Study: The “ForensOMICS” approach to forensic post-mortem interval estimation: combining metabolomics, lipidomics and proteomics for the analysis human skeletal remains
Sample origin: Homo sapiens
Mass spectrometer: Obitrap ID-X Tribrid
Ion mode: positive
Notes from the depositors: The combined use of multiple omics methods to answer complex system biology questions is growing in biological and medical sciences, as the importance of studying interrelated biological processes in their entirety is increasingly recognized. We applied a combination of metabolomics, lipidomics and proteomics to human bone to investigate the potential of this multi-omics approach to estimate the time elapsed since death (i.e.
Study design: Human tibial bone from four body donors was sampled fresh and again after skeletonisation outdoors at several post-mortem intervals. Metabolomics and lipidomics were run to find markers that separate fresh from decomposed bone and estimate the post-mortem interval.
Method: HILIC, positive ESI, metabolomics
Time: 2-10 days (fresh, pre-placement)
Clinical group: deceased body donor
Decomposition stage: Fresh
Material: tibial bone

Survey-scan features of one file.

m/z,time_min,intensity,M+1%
114.0908,2.25,1.3e5,-
630.7683,2.25,1.1e5,127
358.2431,2.25,1.1e5,-
395.3049,2.25,8.2e4,-
652.9559,2.25,7.6e4,-
117.1019,2.26,4.1e5,-
256.2992,2.26,3.0e5,-
267.1583,2.26,2.8e5,-
200.1276,2.26,1.9e5,-
645.7802,2.26,1.5e5,-
710.9979,2.26,1.4e5,-
286.3097,2.26,1.3e5,-
483.8774,2.26,1.1e5,-
181.0637,2.26,1.1e5,-
314.1704,2.26,1.1e5,-
257.0990,2.26,1.1e5,-
606.7516,2.26,1.0e5,-
270.3148,2.26,1.0e5,-
296.1233,2.26,9.8e4,-
167.1173,2.26,9.4e4,-
588.7408,2.26,9.3e4,-
496.4200,2.26,9.0e4,-
156.0651,2.26,8.8e4,-
621.8935,2.26,8.6e4,-
121.9658,2.26,7.4e4,-
479.3085,2.26,7.1e4,-
636.1042,2.26,7.0e4,-
244.1537,2.26,6.3e4,-
192.1378,2.26,6.2e4,-
674.4673,2.27,1.9e5,46
675.4696,2.27,1.2e5,-
851.5797,2.27,1.1e5,123
696.9817,2.27,9.0e4,-
225.1228,2.27,8.4e4,-
874.0948,2.27,7.7e4,-
144.0651,2.27,7.5e4,-
628.4379,2.28,2.5e5,-
732.5089,2.28,2.2e5,-
755.0239,2.28,1.5e5,-
201.1092,2.28,8.9e4,-
402.2694,2.28,7.6e4,-
267.1795,2.29,1.3e5,-
185.0915,2.29,7.9e4,-
201.0865,2.29,7.7e4,-
588.4061,2.30,1.2e5,-
266.1357,2.30,1.1e5,-
258.2784,2.31,3.1e5,-
505.8903,2.31,2.8e5,-
776.5349,2.31,1.6e5,100
660.9850,2.31,1.6e5,-
663.4527,2.31,1.4e5,-
508.3250,2.31,1.3e5,-
523.0001,2.31,1.1e5,-
646.9686,2.31,1.0e5,-
226.1180,2.31,1.0e5,-
873.5923,2.31,9.8e4,-
594.9454,2.31,9.3e4,-
656.5294,2.31,8.9e4,-
603.4160,2.31,8.1e4,56
493.9840,2.31,8.0e4,-
288.1546,2.31,7.8e4,-
514.3895,2.31,7.2e4,-
394.3522,2.31,6.8e4,-
740.4632,2.31,6.8e4,-
229.1041,2.31,6.4e4,-
896.1080,2.31,6.4e4,-
312.1544,2.31,6.3e4,-
687.4310,2.32,1.6e5,-
798.5480,2.32,1.6e5,90
718.4933,2.32,1.5e5,41
228.2680,2.32,1.4e5,-
740.5070,2.32,9.8e4,-
612.5030,2.32,8.0e4,-
230.1381,2.32,7.5e4,-
757.0340,2.32,7.1e4,-
401.2618,2.32,6.6e4,-
437.2351,2.32,6.3e4,-
423.2748,2.32,6.2e4,-
341.1566,2.33,2.1e5,-
977.1652,2.33,1.9e5,-
219.1738,2.33,1.5e5,-
762.5191,2.33,9.1e4,71
310.1368,2.33,6.8e4,-
599.8806,2.33,5.9e4,-
696.4825,2.34,2.5e5,-
215.1021,2.34,1.5e5,-
301.1638,2.34,1.1e5,-
366.2254,2.34,8.5e4,-
402.2021,2.34,6.4e4,-
614.4823,2.34,6.1e4,-
553.0525,2.34,5.9e4,-
820.5616,2.35,9.8e4,-
275.1999,2.36,6.2e4,-
227.1385,2.37,3.2e5,-
213.1229,2.37,1.4e5,-
186.1120,2.37,1.1e5,-
478.9743,2.37,9.9e4,-
344.2425,2.37,9.0e4,-
567.3604,2.37,8.8e4,-
516.0072,2.37,8.7e4,-
